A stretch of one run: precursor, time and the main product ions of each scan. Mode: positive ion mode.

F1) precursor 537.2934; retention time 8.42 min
105.033   98;
121.065   134;
134.081   78;
167.143   57;
176.033   93;
219.174   123;
235.118   67;
277.116   201;
344.185   90;
519.279   54;
537.290   999

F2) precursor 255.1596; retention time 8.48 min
109.100   402;
130.065   346;
146.060   295;
158.060   911;
159.068   806;
162.055   518;
172.075   508;
175.063   397;
184.075   985;
195.138   999;
198.091   881;
212.105   319;
255.157   473

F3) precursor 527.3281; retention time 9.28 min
256.170   999;
257.173   166;
272.165   556;
273.168   85

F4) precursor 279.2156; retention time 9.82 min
82.064   35;
110.059   999;
138.054   41;
279.213   103

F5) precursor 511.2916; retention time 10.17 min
123.044   55;
291.146   122;
314.101   91;
511.291   999

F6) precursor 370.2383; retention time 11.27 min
173.083   55;
284.201   999;
285.204   191;
326.212   134

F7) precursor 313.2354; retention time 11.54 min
97.065   52;
113.060   34;
125.059   196;
223.170   97;
313.235   999

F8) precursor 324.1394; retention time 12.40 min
142.159   53;
284.202   59;
324.139   999

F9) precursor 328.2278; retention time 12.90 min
121.075   65;
144.080   50;
149.071   120;
172.075   96;
173.082   93;
174.090   52;
176.069   56;
184.075   62;
198.090   92;
212.106   49;
328.227   999

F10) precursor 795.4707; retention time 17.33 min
300.196   999;
301.199   196;
795.465   239

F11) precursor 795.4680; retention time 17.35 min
300.197   999;
301.199   165;
613.364   22;
795.469   230

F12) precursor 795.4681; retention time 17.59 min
300.197   999;
301.201   189;
613.366   25;
795.469   228

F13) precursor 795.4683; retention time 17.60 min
300.197   999;
301.201   182;
302.203   26;
795.471   242

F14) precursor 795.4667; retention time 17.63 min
300.197   999;
301.200   200;
795.470   199

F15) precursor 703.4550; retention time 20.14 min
137.067   19;
703.453   999

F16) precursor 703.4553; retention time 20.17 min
137.069   27;
703.455   999

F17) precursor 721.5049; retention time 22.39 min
439.203   54;
495.267   311;
496.267   64;
551.331   116;
552.333   64;
663.454   423;
664.459   151;
685.435   999;
721.509   288

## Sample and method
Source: Burkholderia thailandensis
Instrument: impact II
Preparation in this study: Ethyl acetate extraction of cultures (solid phase extraction C18 for Burkholderia); reverse phase C18 LC-MS on a Bruker impact II, positive electrospray; sulfadimethoxine internal standard.
Material: bacterial culture extract
Tags: microbeMAAST, Burkholderia, Virbrio
